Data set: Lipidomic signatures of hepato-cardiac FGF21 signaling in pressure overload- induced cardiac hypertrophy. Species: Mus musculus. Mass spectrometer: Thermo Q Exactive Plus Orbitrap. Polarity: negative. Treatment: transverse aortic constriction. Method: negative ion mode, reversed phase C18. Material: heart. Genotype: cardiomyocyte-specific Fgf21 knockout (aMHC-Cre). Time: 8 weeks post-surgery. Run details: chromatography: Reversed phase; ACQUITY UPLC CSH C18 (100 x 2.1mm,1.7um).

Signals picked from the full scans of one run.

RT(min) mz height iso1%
4.96 204.940 6.6e5 -
4.96 202.939 4.5e5 -
4.96 198.941 4.3e5 -
4.98 883.535 2.0e6 56
4.99 760.493 3.5e6 47
4.99 810.509 9.9e5 55
5.01 833.519 1.7e6 52
5.03 859.588 4.8e5 65
5.06 774.530 1.7e6 44
5.06 848.546 1.5e6 55
5.08 836.525 4.4e5 53
5.12 733.551 1.6e6 44
5.13 242.906 6.5e5 -
5.13 199.850 4.2e5 -
5.15 859.535 2.0e6 50
5.15 200.858 1.3e6 -
5.15 243.899 9.1e5 -
5.15 246.824 5.5e5 -
5.16 158.081 4.4e5 -
5.17 836.546 5.1e6 51
5.20 820.514 2.4e6 52
5.21 769.503 5.3e5 43
5.27 786.509 4.3e7 51
5.27 886.434 1.4e6 52
5.27 935.438 5.5e5 58
5.29 850.561 1.5e7 52
5.29 900.577 5.4e5 56
5.33 824.546 2.1e6 47
5.33 156.894 5.3e5 -
5.35 800.545 3.8e6 48
5.35 846.530 1.1e6 48
5.35 736.493 8.4e5 47
5.37 876.577 2.4e6 56
5.39 763.561 1.2e6 41
5.39 760.493 1.0e6 46
5.39 863.565 5.7e5 36
5.39 156.894 5.1e5 -
5.42 718.482 8.5e5 46
5.43 862.561 1.2e6 -
5.43 243.899 8.9e5 -
5.43 242.906 7.4e5 -
5.43 246.824 5.0e5 -
5.44 745.504 9.8e6 43
5.44 200.858 1.2e6 -
5.47 156.894 5.2e5 -
5.47 843.593 4.6e5 61
5.51 748.493 1.2e6 48
5.52 858.566 1.2e6 47
5.53 826.562 2.5e7 48
5.53 871.535 1.0e6 53
5.53 172.097 4.4e5 -
5.54 812.546 1.1e6 49
5.57 712.493 4.3e5 39
5.61 744.498 8.0e5 -
5.64 812.525 1.5e6 51
5.66 762.509 7.2e6 45
5.66 246.824 7.6e5 -
5.66 240.825 5.0e5 -
5.67 736.493 9.4e5 43
5.67 199.850 4.4e5 -
5.68 244.823 5.0e5 -
5.70 242.906 6.6e5 -
5.72 200.858 1.5e6 -
5.72 243.824 4.9e5 -
5.72 244.897 4.8e5 -
5.73 788.525 3.6e6 48
5.73 774.509 1.9e6 46
5.73 243.899 9.8e5 -
5.75 838.561 4.8e5 54
5.76 788.545 1.6e6 45
5.83 747.566 1.7e7 45
5.83 184.889 8.9e5 -
5.83 201.940 4.9e5 -
5.86 162.892 2.0e6 -
5.86 190.887 1.9e6 -
5.86 160.891 1.7e6 -
5.86 156.893 1.4e6 -
5.86 159.893 1.3e6 -
5.86 188.886 9.8e5 -
5.86 158.892 9.6e5 -
5.86 159.884 8.5e5 16
5.86 161.893 7.8e5 -
5.86 222.877 7.2e5 -
5.86 158.885 6.1e5 -
5.86 729.616 5.4e5 43
5.86 220.877 4.9e5 -
5.86 840.533 4.8e5 53
5.86 219.878 4.4e5 -
5.86 163.886 4.3e5 -
5.88 850.561 1.6e8 52
5.88 804.519 9.1e6 57
5.88 790.540 1.7e6 40
5.88 187.888 1.1e6 -
5.88 164.894 8.2e5 -
5.88 189.888 6.9e5 -
5.88 186.887 6.3e5 -
5.88 155.886 6.1e5 -
5.91 770.513 6.7e7 50
5.91 738.508 8.8e6 49
5.91 909.550 7.4e6 54
5.91 158.974 3.6e6 4
5.91 563.227 3.1e6 19
5.91 560.228 2.2e6 -
5.91 561.227 1.8e6 -
5.91 557.229 1.5e6 -
5.91 562.229 1.4e6 -
5.91 501.268 1.4e6 -
5.91 867.551 1.1e6 74
5.91 485.273 1.1e6 -
5.91 559.227 8.1e5 -
5.91 834.530 6.1e5 -
5.91 964.537 5.6e5 78
5.91 297.153 5.3e5 -
5.91 838.434 4.8e5 58
5.94 870.439 4.2e6 56
5.94 830.535 2.8e6 50
5.94 886.434 2.2e6 56
5.94 948.394 1.0e6 46
5.94 946.394 8.9e5 72
5.94 945.395 7.9e5 -
5.94 150.888 5.7e5 -
5.94 919.443 5.4e5 59
5.94 942.395 5.0e5 -
5.94 159.974 4.2e5 -
5.95 859.588 4.3e5 -
5.97 204.939 7.6e5 -
5.97 202.939 4.9e5 -
6.02 750.529 1.7e6 41
6.06 876.577 1.4e7 54
6.06 744.498 7.6e5 -
6.06 156.894 5.8e5 -
6.07 158.081 4.3e5 -
6.09 162.892 8.7e5 -
6.09 172.097 4.4e5 -
6.15 773.582 1.8e6 43
6.15 200.858 6.6e5 -
6.16 934.455 4.5e5 61
6.17 834.530 2.3e7 52
6.21 893.539 1.9e6 -
6.21 732.498 9.6e5 51
6.21 200.858 5.8e5 -
6.21 180.858 4.8e5 -
6.22 776.545 2.6e6 42
6.24 790.702 4.5e5 -
6.31 892.535 3.7e6 -
6.31 985.475 9.4e5 67
6.31 894.542 6.4e5 -
6.32 885.550 1.2e8 52
6.32 826.561 7.6e7 51
6.32 766.539 6.8e5 -
6.34 762.508 1.5e8 48
6.36 821.534 9.2e5 50
6.36 766.520 5.8e5 34
6.37 862.433 4.7e6 60
6.37 911.566 1.9e6 53
6.37 937.389 9.6e5 -
6.38 940.389 1.1e6 51
6.38 938.390 1.0e6 67
6.38 934.390 6.0e5 46
6.38 878.429 4.2e5 52
6.40 806.535 4.1e5 53
6.41 746.514 2.6e6 -
6.41 158.974 1.6e6 -
6.41 758.513 4.7e5 66
6.42 720.498 1.4e6 61
6.44 852.576 1.9e7 50
6.49 964.405 7.8e5 71
6.49 937.454 4.3e5 63
6.51 888.449 3.3e6 59
6.51 966.404 8.9e5 51
6.51 772.529 8.0e5 53
6.51 963.405 7.1e5 -
6.51 864.577 7.0e5 -
6.51 162.892 6.7e5 -
6.51 960.405 4.7e5 53
6.52 788.524 6.8e7 50
6.52 749.581 1.6e6 45
6.53 847.444 1.9e6 57
6.55 861.550 9.4e6 49
6.55 925.399 4.3e5 42
6.56 747.519 4.7e7 43
6.57 834.566 2.4e7 50
6.58 878.592 5.8e5 62
6.59 158.974 1.5e6 -
6.61 802.561 7.7e7 48
6.61 742.540 8.8e5 42
6.62 810.529 2.8e6 47
6.65 752.550 3.2e6 41
6.65 204.940 4.6e5 -
6.71 836.545 1.1e6 53
6.72 722.514 1.7e6 40
6.72 162.892 7.3e5 -
6.73 159.893 5.3e5 -
6.75 158.974 1.7e6 -
6.75 160.891 5.5e5 -
6.75 156.894 4.9e5 -
6.76 864.577 6.0e6 52
6.76 761.582 1.6e6 47
6.77 848.545 5.1e6 50
6.77 860.581 2.5e6 56
6.77 814.540 1.1e6 51
6.82 828.577 2.1e7 49
6.82 738.509 1.7e7 44
6.82 797.535 5.9e5 50
6.82 838.434 5.6e5 55
6.83 159.893 5.2e5 -
6.84 190.887 5.5e5 -
6.87 162.892 7.2e5 -
6.91 850.561 4.2e5 -
6.92 786.530 1.5e6 47
6.92 764.544 1.2e6 40
6.93 836.582 6.8e6 51
6.94 200.858 4.2e5 -
6.98 776.524 1.1e6 55
6.98 156.894 4.6e5 -
7.00 764.525 2.2e7 46
7.00 864.450 4.5e5 50
7.02 200.858 5.4e5 -
7.07 887.566 3.5e6 50
7.09 852.577 3.1e6 50
7.09 862.597 9.3e5 60
7.11 714.509 1.1e7 42
7.11 790.540 1.5e6 59
7.11 814.433 5.2e5 52
7.12 810.566 5.1e6 51
7.12 790.561 6.2e5 -
7.16 1462.028 4.2e5 121
7.18 1494.033 4.4e6 87
7.18 918.395 1.5e6 50
7.18 862.434 8.6e5 72
7.19 746.514 2.0e8 47
7.19 846.439 1.4e7 60
7.19 924.394 2.7e6 47
7.19 921.395 2.0e6 -
7.19 922.394 2.0e6 89
7.19 844.444 7.9e5 40
7.19 162.892 4.4e5 -
7.22 895.443 5.6e5 -
7.25 899.566 1.0e6 49
7.27 876.449 4.3e5 59
7.29 776.524 1.1e7 44
7.29 836.582 3.0e6 52
7.29 824.545 1.4e6 52
7.30 840.576 2.6e6 56
7.30 190.887 5.3e5 -
7.30 174.860 4.2e5 -
7.33 740.525 7.1e6 44
7.35 180.858 5.9e5 -
7.37 872.455 6.0e6 66
7.37 948.410 1.1e6 88
7.38 772.530 9.3e7 51
7.38 950.410 1.6e6 39
7.38 947.410 1.1e6 -
7.38 745.611 7.7e5 48
7.38 802.540 7.1e5 40
7.38 944.411 6.8e5 55
7.38 921.459 6.2e5 62
7.40 325.185 1.1e6 25
7.40 866.593 5.2e5 -
7.45 812.546 6.8e5 56
7.47 200.858 1.1e6 -
7.47 246.824 5.7e5 -
7.48 243.824 4.3e5 -
7.52 748.530 2.9e6 46
7.52 812.582 1.5e6 45
7.54 786.567 2.6e6 50
7.54 158.974 1.7e6 -
7.54 242.906 4.6e5 -
7.57 761.535 7.4e5 48
7.57 156.894 5.6e5 -
7.57 859.588 5.2e5 -
7.58 764.525 3.4e6 46
7.58 158.081 4.5e5 -
7.61 848.582 6.9e5 49
7.62 816.577 3.3e6 46
7.62 838.598 2.2e6 48
7.65 774.546 6.1e5 51
7.65 188.887 4.1e5 -
7.67 798.545 4.7e5 -
7.69 204.940 5.6e5 -
7.71 832.551 1.9e6 51
7.71 854.593 1.1e6 59
7.72 162.892 1.0e6 -
7.72 190.887 8.8e5 -
7.72 160.891 7.6e5 -
7.72 156.893 5.9e5 -
7.72 201.940 5.4e5 -
7.72 188.886 5.1e5 -
7.72 158.892 4.7e5 -
7.72 161.884 4.7e5 -
7.76 159.893 6.5e5 -
7.76 204.939 6.4e5 -
7.77 878.592 1.6e8 54
7.77 722.514 3.6e7 45
7.77 818.571 1.5e6 49
7.77 895.582 4.3e5 55
7.77 187.888 4.2e5 -
7.78 775.597 4.4e6 44
7.78 822.439 7.6e5 59
7.78 160.892 5.7e5 -
7.81 788.581 5.4e5 -
7.84 904.608 7.5e5 56
7.85 752.524 2.1e6 47
7.85 766.540 4.3e5 56
7.87 748.529 2.3e7 47
7.87 848.455 8.1e5 59
7.90 834.765 4.8e5 67
7.93 778.561 2.5e7 46
7.93 760.529 1.7e6 48
7.97 781.570 5.7e5 -
8.03 156.894 5.4e5 -
8.05 790.540 2.1e6 -
8.08 774.545 3.4e6 52
8.12 161.884 4.4e5 -
8.13 698.514 5.8e6 41
8.16 801.614 3.2e6 47
8.17 744.556 5.0e5 44
8.19 804.577 5.2e7 47
8.20 204.940 5.6e5 -
8.21 156.894 5.0e5 -
8.23 728.524 6.0e5 46
8.24 750.545 8.2e5 52
8.26 760.529 7.0e6 50
8.29 582.511 2.2e6 40
8.40 854.592 6.7e7 54
8.40 724.529 2.1e6 43
8.41 794.571 6.5e5 61
8.42 906.460 7.9e5 50
8.43 968.420 2.0e6 41
8.43 966.420 1.6e6 -
8.43 965.421 1.4e6 -
8.43 964.419 8.0e5 -
8.43 963.424 6.2e5 -
8.47 962.421 1.0e6 -
8.48 790.540 2.5e8 50
8.48 890.465 7.7e6 59
8.48 888.471 5.0e5 -
8.49 967.421 1.4e6 -
8.54 788.546 1.0e6 59
8.55 880.608 8.3e6 56
8.55 816.555 2.6e6 52
8.56 939.470 4.3e5 56
8.62 690.509 4.7e5 42
8.67 892.608 4.7e5 56
8.69 748.529 1.7e6 51
8.69 775.550 1.6e6 43
8.74 862.597 1.8e6 49
8.74 833.602 1.1e6 -
8.74 204.940 6.0e5 -
8.74 201.940 4.2e5 -
8.78 159.893 6.0e5 -
8.78 187.888 4.5e5 -
8.79 830.593 4.4e7 50
8.79 190.887 7.0e5 -
8.79 156.894 6.3e5 -
8.79 188.887 4.5e5 -
8.79 770.572 4.3e5 -
8.81 160.891 6.4e5 -
8.82 162.892 9.4e5 -
8.83 716.525 3.2e6 40
8.95 736.530 8.7e5 52
8.97 200.858 4.2e5 -
8.98 892.608 2.8e6 57
9.06 789.613 1.2e6 45
9.06 941.421 7.9e5 -
9.07 766.540 9.0e7 48
9.07 866.465 4.8e6 52
9.07 944.421 1.2e6 43
9.07 942.421 8.6e5 85
9.07 938.422 6.2e5 46
9.07 180.858 5.6e5 -
9.07 762.546 4.8e5 51
9.12 915.470 5.4e5 53
9.13 177.859 4.4e5 -
9.17 762.567 4.2e5 45
9.20 792.556 8.9e6 52
9.22 243.824 4.6e5 -
9.25 246.824 6.6e5 -
9.25 244.823 5.1e5 -
9.26 200.858 1.3e6 -
9.28 792.576 4.5e5 -
9.30 804.556 1.0e6 50
9.30 243.899 7.6e5 -
9.30 242.906 6.0e5 -
9.30 244.897 4.8e5 -
9.32 864.614 4.8e5 52
9.34 159.893 6.2e5 -
9.34 906.625 4.6e5 58
9.38 788.582 2.6e6 46
9.43 880.609 2.4e6 57
9.47 818.593 1.0e6 48
9.47 815.629 7.0e5 60
9.48 742.541 2.0e7 47
9.48 856.608 2.9e6 46
9.48 842.465 9.7e5 51
9.54 750.545 2.4e6 51
9.54 949.426 1.1e6 -
9.54 890.465 5.4e5 82
9.56 764.582 6.4e5 44
9.58 774.545 1.1e8 51
